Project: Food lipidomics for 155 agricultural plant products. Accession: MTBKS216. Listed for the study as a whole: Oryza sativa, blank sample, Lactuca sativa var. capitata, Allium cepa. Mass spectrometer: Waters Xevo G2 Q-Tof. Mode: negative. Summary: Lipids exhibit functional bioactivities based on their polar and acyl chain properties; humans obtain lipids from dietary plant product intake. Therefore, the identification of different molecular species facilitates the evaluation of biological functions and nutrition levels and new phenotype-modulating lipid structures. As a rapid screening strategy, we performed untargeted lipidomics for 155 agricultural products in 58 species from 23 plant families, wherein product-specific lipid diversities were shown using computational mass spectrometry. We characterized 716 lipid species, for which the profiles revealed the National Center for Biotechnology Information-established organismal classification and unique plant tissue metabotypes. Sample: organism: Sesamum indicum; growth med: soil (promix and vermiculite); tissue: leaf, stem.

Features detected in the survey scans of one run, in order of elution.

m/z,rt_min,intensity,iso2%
255.825,0.04,4.7e2,-
189.854,0.05,1.4e2,-
320.723,0.05,4.1e2,-
136.053,0.05,2.8e2,-
100.931,0.06,3.8e2,-
257.823,0.06,3.0e2,-
102.947,0.06,1.3e2,-
199.805,0.06,4.3e2,-
155.950,0.07,2.2e2,-
297.871,0.07,1.8e2,-
223.840,0.08,1.8e2,-
132.868,0.08,1.1e2,-
125.874,0.08,1.5e2,-
137.012,0.09,1.2e2,-
195.811,0.09,5.8e2,-
303.942,0.09,3.4e2,-
257.822,0.10,4.7e2,-
160.845,0.10,3.2e2,-
168.886,0.10,2.0e2,-
322.717,0.11,4.4e2,-
100.931,0.11,4.0e2,-
145.052,0.11,1.9e2,-
142.881,0.11,2.9e2,-
121.038,0.11,3.8e2,-
127.870,0.11,3.0e2,-
189.862,0.11,2.4e2,-
179.840,0.11,1.8e2,-
122.032,0.11,1.3e2,-
144.885,0.11,1.1e2,-
134.868,0.12,1.8e2,-
221.845,0.12,6.8e2,-
160.841,0.13,2.4e2,-
206.971,0.13,1.9e2,-
339.922,0.13,1.1e2,-
130.041,0.14,1.6e2,-
261.894,0.14,3.4e2,-
191.017,0.14,3.2e2,-
155.957,0.14,4.0e2,-
341.050,0.14,2.5e2,-
121.038,0.15,2.7e2,-
141.868,0.15,1.7e2,-
134.866,0.15,1.2e2,-
168.891,0.15,1.1e2,-
339.920,0.16,1.9e2,-
178.981,0.16,2.6e2,-
263.892,0.17,1.6e2,-
107.025,0.17,2.1e2,-
299.866,0.17,1.4e2,-
320.717,0.18,5.4e2,-
197.808,0.18,4.5e2,-
123.058,0.18,2.4e2,-
106.040,0.19,2.0e2,-
255.822,0.19,3.2e2,-
305.934,0.20,1.9e2,-
160.843,0.20,2.8e2,-
127.871,0.20,1.5e2,-
102.948,0.20,1.3e2,-
199.809,0.21,2.8e2,-
182.835,0.21,2.2e2,-
109.040,0.21,4.6e2,-
137.008,0.22,3.0e2,-
125.872,0.22,2.1e2,-
134.867,0.22,1.2e2,-
445.080,0.25,5.6e2,-
148.055,0.25,1.2e2,-
465.126,0.27,5.6e2,-
114.991,0.27,5.3e2,-
149.061,0.27,3.5e2,-
593.225,0.27,2.6e2,-
157.056,0.27,2.4e2,-
569.225,0.31,5.8e2,-
111.008,0.31,4.4e2,-
208.984,0.31,3.6e2,-
685.181,0.31,2.6e2,-
227.059,0.31,2.3e2,-
285.043,0.35,3.4e2,-
327.217,0.35,2.7e2,-
558.233,0.36,6.1e2,-
107.022,0.36,3.4e2,-
187.096,0.36,1.8e2,-
133.012,0.37,2.3e2,-
701.375,0.38,2.1e2,-
343.088,0.39,4.5e2,-
148.052,0.39,1.5e2,-
314.080,0.40,3.0e2,-
269.041,0.40,2.2e2,-
178.978,0.40,4.6e2,-
697.411,0.40,3.1e2,-
841.473,0.40,1.6e2,-
102.950,0.41,6.5e2,-
116.963,0.41,2.9e2,-
323.996,0.41,1.7e2,-
137.013,0.41,1.5e2,-
137.006,0.41,3.0e2,-
161.887,0.41,1.5e2,-
182.920,0.42,6.2e2,-
385.099,0.42,5.0e2,-
132.867,0.42,4.3e2,-
210.901,0.42,1.9e2,-
145.930,0.42,4.2e2,-
